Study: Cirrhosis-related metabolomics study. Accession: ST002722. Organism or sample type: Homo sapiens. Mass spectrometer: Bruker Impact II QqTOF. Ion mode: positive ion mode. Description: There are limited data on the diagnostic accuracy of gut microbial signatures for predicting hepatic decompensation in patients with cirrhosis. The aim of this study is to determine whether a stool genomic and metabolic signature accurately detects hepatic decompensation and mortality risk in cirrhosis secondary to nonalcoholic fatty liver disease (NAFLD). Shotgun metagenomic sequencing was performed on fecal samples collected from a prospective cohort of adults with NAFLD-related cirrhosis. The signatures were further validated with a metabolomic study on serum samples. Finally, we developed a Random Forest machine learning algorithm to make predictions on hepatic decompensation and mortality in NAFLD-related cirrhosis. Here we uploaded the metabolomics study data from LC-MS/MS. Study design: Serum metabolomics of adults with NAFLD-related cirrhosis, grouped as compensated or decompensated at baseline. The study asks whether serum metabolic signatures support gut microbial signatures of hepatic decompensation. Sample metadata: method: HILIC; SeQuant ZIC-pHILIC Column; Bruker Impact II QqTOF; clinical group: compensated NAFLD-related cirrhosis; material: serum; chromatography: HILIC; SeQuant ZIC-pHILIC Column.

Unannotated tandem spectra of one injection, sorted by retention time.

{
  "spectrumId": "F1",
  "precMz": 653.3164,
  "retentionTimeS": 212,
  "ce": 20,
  "peak_list": {"89.060": 29, "103.075": 16, "133.086": 19, "238.089": 14, "333.144": 100, "334.148": 23}
}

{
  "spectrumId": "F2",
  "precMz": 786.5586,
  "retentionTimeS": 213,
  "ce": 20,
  "peak_list": {"87.044": 11, "87.082": 12, "89.060": 47, "101.060": 14, "101.096": 10, "103.075": 24, "117.090": 8, "129.091": 12, "131.108": 8, "133.086": 31, "145.122": 10, "147.101": 26, "159.137": 9, "177.112": 11, "191.128": 11, "333.143": 100, "334.146": 10}
}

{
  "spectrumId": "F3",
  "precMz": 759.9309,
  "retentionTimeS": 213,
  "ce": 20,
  "peak_list": {"73.028": 17, "87.043": 16, "87.080": 23, "89.059": 100, "101.059": 15, "101.095": 23, "103.076": 43, "117.091": 15, "133.086": 72, "145.123": 16, "147.100": 36, "159.137": 22, "161.117": 24, "177.112": 30, "191.127": 22, "333.145": 34}
}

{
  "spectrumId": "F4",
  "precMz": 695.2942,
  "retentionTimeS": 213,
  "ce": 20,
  "peak_list": {"87.044": 16, "89.059": 100, "101.059": 27, "101.095": 21, "103.075": 61, "133.085": 64, "147.101": 42, "177.111": 18, "205.142": 21, "238.088": 38, "333.142": 29}
}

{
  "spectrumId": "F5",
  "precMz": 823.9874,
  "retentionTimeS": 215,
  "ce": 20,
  "peak_list": {"73.028": 18, "87.081": 22, "89.059": 100, "101.060": 19, "101.097": 19, "103.075": 63, "117.091": 25, "133.086": 69, "145.123": 27, "147.101": 35, "177.110": 23, "191.127": 44, "205.143": 24, "333.144": 58, "393.238": 33, "417.241": 21, "583.260": 23}
}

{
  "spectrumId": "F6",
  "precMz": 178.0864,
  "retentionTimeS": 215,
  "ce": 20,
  "peak_list": {"114.091": 100}
}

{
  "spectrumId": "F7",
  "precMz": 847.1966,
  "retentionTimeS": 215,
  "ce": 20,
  "peak_list": {"87.080": 19, "89.060": 58, "101.060": 17, "101.096": 20, "103.075": 36, "117.092": 17, "133.086": 40, "147.101": 16, "159.138": 18, "177.113": 22, "185.126": 16, "191.127": 30, "313.273": 32, "333.144": 100, "334.146": 20, "337.274": 16, "393.241": 39, "417.242": 28, "419.259": 24, "845.500": 16}
}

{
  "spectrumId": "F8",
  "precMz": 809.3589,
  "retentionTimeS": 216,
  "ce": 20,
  "peak_list": {"73.065": 24, "87.080": 20, "89.060": 100, "101.097": 16, "103.075": 48, "117.091": 22, "133.085": 69, "145.122": 25, "147.101": 55, "159.136": 17, "177.112": 36, "191.127": 29, "333.145": 31}
}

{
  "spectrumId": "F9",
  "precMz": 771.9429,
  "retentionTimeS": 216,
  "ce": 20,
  "peak_list": {"89.060": 23, "101.096": 6, "103.076": 13, "115.111": 5, "117.091": 5, "131.107": 4, "133.085": 19, "147.102": 11, "159.138": 6, "177.113": 9, "191.127": 6, "315.135": 5, "333.144": 100, "334.147": 36, "335.149": 8, "583.253": 4, "769.395": 4}
}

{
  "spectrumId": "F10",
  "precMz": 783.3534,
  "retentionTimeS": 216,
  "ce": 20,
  "peak_list": {"87.044": 12, "87.080": 19, "89.060": 60, "101.096": 20, "103.076": 37, "115.112": 14, "117.090": 14, "129.092": 10, "133.086": 41, "147.101": 22, "159.137": 13, "177.111": 20, "191.128": 14, "205.144": 16, "333.143": 100, "334.149": 32}
}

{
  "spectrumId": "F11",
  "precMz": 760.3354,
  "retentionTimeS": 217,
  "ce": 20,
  "peak_list": {"87.044": 17, "87.080": 19, "89.060": 100, "101.059": 16, "101.096": 22, "103.076": 63, "115.113": 18, "117.090": 20, "129.091": 16, "133.086": 92, "143.107": 15, "147.101": 39, "159.138": 16, "177.113": 34, "191.127": 38, "205.143": 20, "235.154": 18, "238.089": 18, "301.116": 18, "333.144": 21}
}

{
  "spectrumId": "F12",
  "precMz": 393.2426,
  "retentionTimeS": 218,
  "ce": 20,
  "peak_list": {"155.010": 100, "376.262": 89, "393.239": 23}
}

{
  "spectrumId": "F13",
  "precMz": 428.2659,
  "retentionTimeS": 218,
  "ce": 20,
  "peak_list": {"71.086": 10, "83.085": 5, "85.101": 6, "95.086": 8, "98.984": 11, "103.039": 7, "109.100": 5, "123.117": 5, "155.010": 41, "173.020": 6, "239.236": 10, "311.257": 6, "313.274": 100, "314.277": 24, "391.221": 5, "393.240": 81, "394.242": 18, "395.252": 5}
}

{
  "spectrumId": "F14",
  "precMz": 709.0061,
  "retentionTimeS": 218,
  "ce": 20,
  "peak_list": {"87.044": 15, "87.080": 19, "89.060": 100, "101.060": 12, "101.096": 21, "103.075": 42, "115.112": 13, "133.086": 59, "145.121": 12, "147.102": 34, "161.118": 12, "177.112": 22, "191.128": 24, "235.155": 12, "301.119": 20, "333.142": 21}
}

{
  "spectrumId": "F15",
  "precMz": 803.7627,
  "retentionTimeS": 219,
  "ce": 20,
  "peak_list": {"87.045": 23, "87.080": 31, "89.060": 100, "101.059": 21, "103.076": 43, "115.112": 21, "117.092": 23, "129.093": 21, "131.107": 26, "133.086": 83, "145.121": 19, "147.101": 41, "159.136": 20, "177.112": 25, "191.127": 43, "205.144": 21, "333.144": 64, "393.240": 64}
}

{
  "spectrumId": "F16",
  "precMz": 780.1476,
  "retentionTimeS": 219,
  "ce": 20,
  "peak_list": {"73.064": 9, "87.044": 16, "87.080": 19, "89.060": 63, "101.097": 15, "103.075": 38, "129.091": 10, "131.108": 10, "133.085": 53, "145.122": 14, "147.101": 27, "177.111": 17, "191.127": 25, "205.144": 9, "321.180": 10, "333.144": 100, "334.150": 18}
}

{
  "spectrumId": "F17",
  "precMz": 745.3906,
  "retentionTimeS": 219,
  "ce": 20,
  "peak_list": {"87.044": 3, "89.060": 16, "101.096": 3, "103.075": 8, "133.085": 11, "145.122": 3, "147.101": 5, "177.112": 5, "191.127": 4, "333.144": 100, "334.146": 24, "743.387": 3}
}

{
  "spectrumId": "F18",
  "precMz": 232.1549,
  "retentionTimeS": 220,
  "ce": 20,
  "peak_list": {"214.145": 100}
}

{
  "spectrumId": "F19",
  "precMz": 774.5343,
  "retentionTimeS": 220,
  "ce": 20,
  "peak_list": {"87.044": 16, "87.080": 22, "89.060": 100, "101.060": 27, "101.097": 24, "103.075": 52, "115.112": 17, "117.092": 20, "129.091": 19, "131.108": 18, "133.086": 63, "147.101": 55, "159.136": 22, "177.111": 25, "191.126": 24, "205.143": 22, "235.154": 16, "238.087": 17, "315.133": 23, "333.144": 68, "334.151": 20, "774.542": 16}
}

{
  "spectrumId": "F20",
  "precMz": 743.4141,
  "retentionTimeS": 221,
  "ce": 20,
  "peak_list": {"87.080": 5, "89.060": 17, "101.059": 3, "103.076": 9, "117.092": 3, "131.108": 4, "133.086": 11, "147.101": 6, "177.112": 4, "191.128": 5, "333.144": 100, "334.148": 19}
}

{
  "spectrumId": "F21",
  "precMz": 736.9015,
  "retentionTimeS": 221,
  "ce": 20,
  "peak_list": {"73.065": 23, "85.065": 22, "87.044": 28, "87.080": 24, "89.060": 88, "101.096": 25, "103.075": 100, "117.091": 19, "129.091": 16, "133.086": 70, "145.123": 17, "147.102": 52, "159.140": 23, "177.111": 33, "191.129": 25, "301.120": 39, "333.143": 53}
}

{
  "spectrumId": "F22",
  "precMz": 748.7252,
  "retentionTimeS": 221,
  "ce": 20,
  "peak_list": {"73.065": 16, "87.044": 17, "87.080": 12, "89.060": 100, "101.059": 17, "101.096": 19, "103.075": 48, "131.107": 12, "133.085": 51, "145.123": 19, "147.101": 43, "177.112": 27, "191.126": 23, "301.116": 12, "315.133": 30, "333.146": 36}
}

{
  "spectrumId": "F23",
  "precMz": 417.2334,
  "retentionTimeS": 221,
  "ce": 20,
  "peak_list": {"76.040": 56, "155.010": 78, "171.137": 100}
}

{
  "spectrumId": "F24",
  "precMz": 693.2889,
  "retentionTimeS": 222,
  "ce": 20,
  "peak_list": {"87.045": 28, "87.080": 15, "89.059": 100, "101.060": 16, "101.097": 16, "103.077": 45, "117.091": 15, "133.085": 73, "147.101": 37, "159.140": 15, "177.113": 25, "191.128": 24, "238.089": 28, "333.144": 21}
}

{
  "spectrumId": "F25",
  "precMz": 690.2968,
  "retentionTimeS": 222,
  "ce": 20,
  "peak_list": {"89.060": 100, "103.076": 48, "129.090": 17, "133.086": 83, "145.123": 20, "147.102": 41, "177.112": 17, "191.127": 37, "235.154": 16, "333.146": 16}
}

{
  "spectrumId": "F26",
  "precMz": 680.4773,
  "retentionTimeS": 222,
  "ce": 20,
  "peak_list": {"89.060": 100, "101.060": 17, "103.075": 59, "117.092": 19, "133.086": 62, "147.102": 31, "177.111": 22, "191.126": 16, "238.088": 15, "333.142": 21, "663.456": 60, "664.457": 33}
}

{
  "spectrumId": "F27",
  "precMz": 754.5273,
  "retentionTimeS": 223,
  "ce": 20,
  "peak_list": {"85.064": 16, "87.044": 18, "87.080": 31, "89.060": 100, "101.095": 25, "103.076": 54, "115.112": 20, "129.091": 20, "131.107": 17, "133.086": 87, "147.102": 51, "161.116": 18, "177.111": 41, "191.127": 34, "205.144": 18, "249.170": 15, "321.180": 17, "333.142": 37}
}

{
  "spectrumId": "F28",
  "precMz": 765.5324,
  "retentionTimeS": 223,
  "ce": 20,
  "peak_list": {"73.028": 3, "87.044": 4, "87.080": 5, "89.060": 25, "101.060": 5, "101.096": 5, "103.075": 11, "117.092": 4, "129.090": 4, "133.085": 14, "145.122": 3, "147.103": 9, "159.138": 3, "177.110": 6, "191.129": 5, "333.144": 100, "334.148": 16}
}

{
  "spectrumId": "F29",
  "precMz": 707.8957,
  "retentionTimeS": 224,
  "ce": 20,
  "peak_list": {"87.044": 17, "87.081": 23, "89.060": 100, "101.061": 19, "101.096": 17, "103.075": 45, "117.091": 20, "133.086": 68, "147.101": 36, "159.138": 18, "177.111": 23, "191.127": 19, "205.143": 21, "301.119": 19, "333.147": 19}
}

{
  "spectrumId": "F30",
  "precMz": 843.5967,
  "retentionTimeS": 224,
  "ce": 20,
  "peak_list": {"89.059": 100, "103.076": 82, "117.091": 30, "133.085": 71, "145.122": 29, "147.102": 47, "159.137": 31, "177.112": 37, "191.129": 34, "313.274": 47, "333.144": 72, "337.273": 57, "393.241": 65, "417.241": 45}
}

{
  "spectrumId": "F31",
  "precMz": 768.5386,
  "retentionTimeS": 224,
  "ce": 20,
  "peak_list": {"87.081": 4, "89.060": 16, "101.060": 3, "103.075": 11, "133.086": 13, "147.102": 7, "159.137": 3, "177.112": 4, "191.125": 3, "333.144": 100, "334.147": 19, "335.153": 3}
}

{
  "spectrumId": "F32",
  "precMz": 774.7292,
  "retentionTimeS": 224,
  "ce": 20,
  "peak_list": {"73.029": 14, "73.065": 21, "87.080": 16, "89.059": 100, "99.081": 17, "101.060": 30, "101.096": 24, "103.075": 44, "117.090": 20, "129.090": 15, "131.106": 16, "133.085": 69, "145.122": 23, "147.102": 47, "177.112": 33, "191.127": 28, "205.141": 19, "315.131": 20, "333.146": 44, "334.146": 20, "774.740": 21}
}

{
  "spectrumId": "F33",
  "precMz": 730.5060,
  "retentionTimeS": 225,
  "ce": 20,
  "peak_list": {"73.064": 12, "87.044": 18, "87.081": 20, "89.060": 100, "101.059": 14, "101.096": 22, "103.076": 56, "115.112": 15, "117.091": 14, "133.085": 84, "145.122": 13, "147.102": 44, "177.112": 21, "191.127": 24, "205.143": 13, "235.156": 13, "321.180": 14, "333.144": 16, "730.509": 12}
}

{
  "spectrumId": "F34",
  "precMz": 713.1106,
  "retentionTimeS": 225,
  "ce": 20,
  "peak_list": {"87.043": 23, "87.081": 17, "89.060": 100, "101.060": 20, "101.097": 15, "103.076": 55, "133.086": 83, "147.102": 52, "159.138": 17, "177.112": 40, "191.127": 32, "205.142": 17, "301.119": 18, "333.145": 22}
}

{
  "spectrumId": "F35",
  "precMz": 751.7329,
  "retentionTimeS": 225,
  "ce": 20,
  "peak_list": {"73.065": 16, "87.044": 20, "87.080": 22, "89.060": 100, "101.059": 12, "101.097": 16, "103.075": 53, "115.112": 20, "129.090": 14, "133.086": 60, "145.122": 16, "147.101": 45, "159.137": 19, "161.116": 14, "177.111": 31, "191.128": 23, "238.090": 12, "315.135": 31, "333.145": 29}
}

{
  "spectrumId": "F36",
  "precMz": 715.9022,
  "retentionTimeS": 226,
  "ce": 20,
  "peak_list": {"73.064": 12, "87.044": 17, "87.082": 12, "89.060": 100, "101.060": 16, "101.096": 16, "103.075": 56, "117.090": 12, "129.092": 13, "131.108": 12, "133.086": 58, "145.123": 12, "147.101": 50, "161.116": 12, "177.112": 32, "191.127": 28, "205.144": 20, "333.147": 13}
}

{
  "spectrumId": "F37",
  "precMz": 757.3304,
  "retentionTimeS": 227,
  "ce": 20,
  "peak_list": {"87.044": 16, "87.080": 17, "89.059": 100, "101.095": 30, "103.076": 47, "115.112": 12, "117.092": 14, "133.086": 67, "145.124": 12, "147.101": 48, "159.138": 18, "161.117": 14, "177.111": 27, "191.128": 34, "205.144": 14, "333.144": 15}
}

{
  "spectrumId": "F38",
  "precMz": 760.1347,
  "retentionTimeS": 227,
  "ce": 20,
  "peak_list": {"87.045": 14, "87.080": 19, "89.060": 100, "101.060": 14, "101.097": 13, "103.075": 57, "115.111": 15, "117.091": 14, "129.092": 17, "133.086": 68, "145.123": 16, "147.101": 33, "159.138": 19, "177.112": 25, "191.127": 29, "205.144": 12, "249.169": 13, "301.119": 16, "757.530": 12}
}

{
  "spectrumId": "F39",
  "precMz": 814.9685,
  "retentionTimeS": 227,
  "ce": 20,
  "peak_list": {"73.028": 22, "87.080": 35, "89.060": 100, "101.060": 20, "101.097": 35, "103.076": 76, "117.092": 24, "129.091": 19, "131.107": 20, "133.086": 81, "145.123": 30, "147.102": 46, "159.138": 31, "161.116": 24, "177.113": 39, "191.127": 33, "333.145": 97, "583.262": 28}
}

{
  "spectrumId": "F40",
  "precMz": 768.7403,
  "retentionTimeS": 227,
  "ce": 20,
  "peak_list": {"87.044": 3, "89.059": 20, "101.060": 4, "101.096": 3, "103.076": 9, "115.112": 3, "133.086": 13, "145.121": 3, "147.101": 9, "177.112": 6, "191.127": 5, "333.144": 100, "334.148": 20}
}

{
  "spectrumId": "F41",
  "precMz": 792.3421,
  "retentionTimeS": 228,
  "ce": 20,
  "peak_list": {"87.080": 9, "89.060": 44, "101.060": 8, "103.076": 19, "117.090": 7, "129.090": 6, "131.107": 6, "133.086": 22, "145.121": 8, "147.102": 21, "159.136": 5, "177.113": 10, "191.127": 11, "205.144": 9, "333.144": 100, "334.147": 17}
}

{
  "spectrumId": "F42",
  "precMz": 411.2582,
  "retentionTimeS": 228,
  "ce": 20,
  "peak_list": {"155.010": 77, "313.272": 100, "357.278": 42, "393.242": 62}
}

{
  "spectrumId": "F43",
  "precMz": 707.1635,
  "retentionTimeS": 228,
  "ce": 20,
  "peak_list": {"87.044": 14, "89.060": 100, "101.060": 14, "101.097": 21, "103.076": 56, "117.091": 12, "133.086": 62, "147.102": 41, "159.137": 15, "177.113": 19, "191.128": 24, "205.144": 12, "235.154": 18, "704.484": 15}
}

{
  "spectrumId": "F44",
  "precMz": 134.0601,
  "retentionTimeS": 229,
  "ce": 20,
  "peak_list": {"86.096": 100, "106.066": 70, "134.060": 100}
}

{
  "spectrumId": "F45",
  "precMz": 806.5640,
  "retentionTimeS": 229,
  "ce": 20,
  "peak_list": {"73.065": 18, "85.065": 13, "87.044": 15, "87.080": 26, "89.060": 100, "101.060": 13, "101.097": 19, "103.075": 67, "129.093": 15, "133.086": 69, "145.122": 18, "147.101": 59, "177.111": 30, "191.129": 22, "205.143": 15, "333.143": 13, "393.243": 19, "806.563": 18}
}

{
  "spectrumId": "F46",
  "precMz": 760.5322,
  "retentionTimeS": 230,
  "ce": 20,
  "peak_list": {"73.064": 15, "85.064": 18, "87.044": 12, "87.080": 16, "89.060": 100, "101.061": 11, "101.097": 15, "103.075": 66, "115.112": 17, "129.091": 11, "133.086": 76, "145.122": 14, "147.101": 41, "177.111": 29, "191.127": 25, "205.144": 13, "301.121": 12}
}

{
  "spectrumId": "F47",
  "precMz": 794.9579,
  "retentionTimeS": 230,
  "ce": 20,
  "peak_list": {"87.080": 21, "89.060": 88, "101.059": 15, "101.096": 18, "103.076": 41, "117.091": 12, "129.091": 12, "133.086": 64, "145.122": 17, "147.101": 31, "159.136": 12, "161.117": 12, "177.111": 18, "191.127": 20, "205.142": 14, "333.144": 100, "334.150": 37}
}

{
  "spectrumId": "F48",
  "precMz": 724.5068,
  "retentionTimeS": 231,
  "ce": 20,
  "peak_list": {"85.065": 13, "87.044": 13, "87.080": 18, "89.060": 100, "101.060": 12, "101.096": 14, "103.075": 44, "115.112": 14, "117.091": 14, "129.092": 15, "133.086": 65, "143.106": 11, "145.122": 20, "147.102": 37, "177.112": 26, "191.127": 22, "315.134": 24, "333.143": 27}
}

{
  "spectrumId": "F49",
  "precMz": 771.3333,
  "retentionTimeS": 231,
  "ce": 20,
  "peak_list": {"87.043": 6, "87.080": 7, "89.060": 36, "101.060": 8, "101.097": 9, "103.076": 19, "115.112": 5, "117.091": 7, "131.106": 6, "133.086": 34, "145.122": 6, "147.102": 21, "159.138": 6, "177.111": 9, "191.127": 12, "205.143": 6, "315.133": 5, "333.144": 100, "334.148": 36, "335.154": 9, "768.741": 6, "768.933": 5}
}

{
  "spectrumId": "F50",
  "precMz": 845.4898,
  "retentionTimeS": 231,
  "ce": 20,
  "peak_list": {"73.065": 21, "89.060": 71, "101.096": 19, "103.075": 42, "115.112": 19, "133.085": 55, "147.101": 45, "155.011": 30, "177.113": 20, "263.235": 19, "313.275": 67, "333.145": 47, "337.272": 53, "339.289": 29, "393.241": 100, "394.241": 25, "417.242": 49, "419.257": 43, "845.503": 45}
}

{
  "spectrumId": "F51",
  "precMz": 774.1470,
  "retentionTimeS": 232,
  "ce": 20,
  "peak_list": {"73.028": 18, "85.065": 15, "87.081": 25, "89.060": 100, "101.059": 24, "101.096": 22, "103.075": 77, "115.111": 23, "117.091": 21, "129.090": 14, "133.086": 83, "145.122": 18, "147.101": 54, "159.138": 22, "177.111": 39, "189.149": 14, "191.127": 34, "205.142": 23, "315.131": 19, "333.146": 60, "334.150": 28}
}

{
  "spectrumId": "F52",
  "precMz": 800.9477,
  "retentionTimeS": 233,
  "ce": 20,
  "peak_list": {"87.044": 16, "87.081": 15, "89.060": 100, "101.060": 22, "101.096": 15, "103.076": 50, "117.091": 17, "129.090": 16, "131.106": 20, "133.086": 72, "145.122": 17, "147.102": 33, "159.138": 15, "161.116": 18, "177.111": 25, "191.127": 34, "205.141": 19, "333.147": 16, "393.241": 34}
}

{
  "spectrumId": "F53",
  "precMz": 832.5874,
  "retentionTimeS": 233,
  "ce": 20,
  "peak_list": {"87.044": 22, "87.080": 30, "89.060": 100, "101.059": 22, "103.076": 62, "115.112": 25, "117.092": 22, "131.106": 24, "133.086": 89, "147.102": 45, "159.138": 25, "177.112": 23, "191.127": 52, "205.142": 24, "333.145": 34}
}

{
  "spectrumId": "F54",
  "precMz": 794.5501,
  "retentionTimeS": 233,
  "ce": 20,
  "peak_list": {"85.065": 11, "87.081": 16, "89.060": 58, "101.059": 15, "101.096": 16, "103.075": 49, "115.111": 16, "117.091": 13, "129.091": 11, "133.086": 62, "145.122": 19, "147.101": 41, "159.138": 12, "161.117": 11, "177.112": 19, "191.127": 26, "205.143": 12, "333.145": 100, "334.148": 34, "792.359": 11, "792.544": 13, "794.555": 12}
}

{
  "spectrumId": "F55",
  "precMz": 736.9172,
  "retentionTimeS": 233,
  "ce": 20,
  "peak_list": {"85.064": 16, "87.044": 23, "87.080": 16, "89.060": 100, "101.059": 21, "101.096": 21, "103.075": 52, "115.111": 15, "117.092": 14, "131.107": 12, "133.086": 62, "145.121": 16, "147.101": 38, "159.137": 14, "161.117": 11, "177.110": 29, "191.127": 25, "249.166": 11, "301.117": 27, "333.144": 24}
}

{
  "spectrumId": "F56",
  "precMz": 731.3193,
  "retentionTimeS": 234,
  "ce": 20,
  "peak_list": {"73.065": 14, "85.065": 11, "87.043": 12, "87.081": 14, "89.060": 100, "101.060": 15, "101.095": 18, "103.076": 58, "115.111": 11, "117.092": 14, "133.086": 45, "147.101": 44, "161.117": 20, "177.113": 22, "191.129": 29}
}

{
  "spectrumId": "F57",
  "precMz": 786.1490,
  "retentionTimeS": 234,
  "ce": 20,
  "peak_list": {"73.028": 12, "73.064": 18, "87.044": 17, "87.081": 20, "89.060": 100, "101.060": 15, "101.095": 19, "103.076": 61, "115.111": 16, "117.090": 16, "131.107": 20, "133.086": 65, "145.122": 15, "147.102": 43, "159.137": 14, "161.116": 17, "177.113": 29, "191.127": 34, "205.143": 14, "333.144": 38, "334.150": 14, "783.560": 13}
}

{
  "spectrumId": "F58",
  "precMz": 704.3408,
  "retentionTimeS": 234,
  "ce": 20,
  "peak_list": {"73.028": 14, "87.044": 21, "87.080": 16, "89.060": 100, "101.061": 17, "101.096": 20, "103.076": 57, "129.091": 16, "133.086": 58, "147.101": 45, "159.137": 14, "177.112": 24, "191.128": 21, "205.144": 13}
}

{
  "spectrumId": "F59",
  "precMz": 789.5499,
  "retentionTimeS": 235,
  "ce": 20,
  "peak_list": {"73.065": 10, "87.080": 15, "89.060": 62, "101.060": 14, "101.096": 11, "103.075": 25, "115.112": 10, "117.092": 8, "129.090": 9, "131.107": 13, "133.086": 45, "145.121": 12, "147.102": 24, "159.138": 11, "161.117": 10, "177.111": 16, "191.128": 14, "205.143": 9, "235.153": 9, "333.144": 100, "334.149": 17}
}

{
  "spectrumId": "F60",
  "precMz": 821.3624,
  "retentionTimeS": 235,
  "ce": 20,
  "peak_list": {"87.044": 19, "87.081": 29, "89.060": 84, "101.059": 16, "101.096": 22, "103.075": 67, "117.091": 20, "131.107": 16, "133.086": 87, "145.122": 15, "147.102": 39, "177.112": 35, "191.128": 24, "313.274": 48, "393.240": 100, "394.243": 19}
}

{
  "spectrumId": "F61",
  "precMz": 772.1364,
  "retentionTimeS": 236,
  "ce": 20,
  "peak_list": {"87.044": 10, "87.080": 10, "89.060": 68, "101.060": 12, "101.095": 10, "103.075": 41, "115.112": 12, "117.090": 12, "129.091": 11, "133.086": 47, "145.123": 9, "147.101": 23, "159.137": 10, "161.116": 10, "177.112": 21, "191.127": 16, "205.144": 12, "249.168": 8, "293.196": 8, "333.145": 100, "334.147": 39, "335.152": 9}
}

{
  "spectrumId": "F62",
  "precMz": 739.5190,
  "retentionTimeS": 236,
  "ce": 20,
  "peak_list": {"87.043": 7, "87.080": 6, "89.060": 48, "101.096": 9, "103.075": 28, "115.111": 6, "117.092": 9, "129.091": 7, "131.107": 6, "133.086": 42, "145.122": 6, "147.102": 17, "159.138": 10, "161.118": 7, "177.111": 14, "191.128": 9, "205.143": 8, "301.120": 7, "333.144": 100, "334.151": 14}
}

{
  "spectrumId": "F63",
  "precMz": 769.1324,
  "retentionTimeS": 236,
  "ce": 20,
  "peak_list": {"73.028": 3, "87.080": 4, "89.060": 23, "101.059": 4, "101.097": 3, "103.075": 12, "115.112": 4, "129.091": 3, "133.086": 16, "145.122": 4, "147.102": 7, "177.111": 5, "191.128": 5, "333.145": 100, "334.149": 22, "335.148": 5}
}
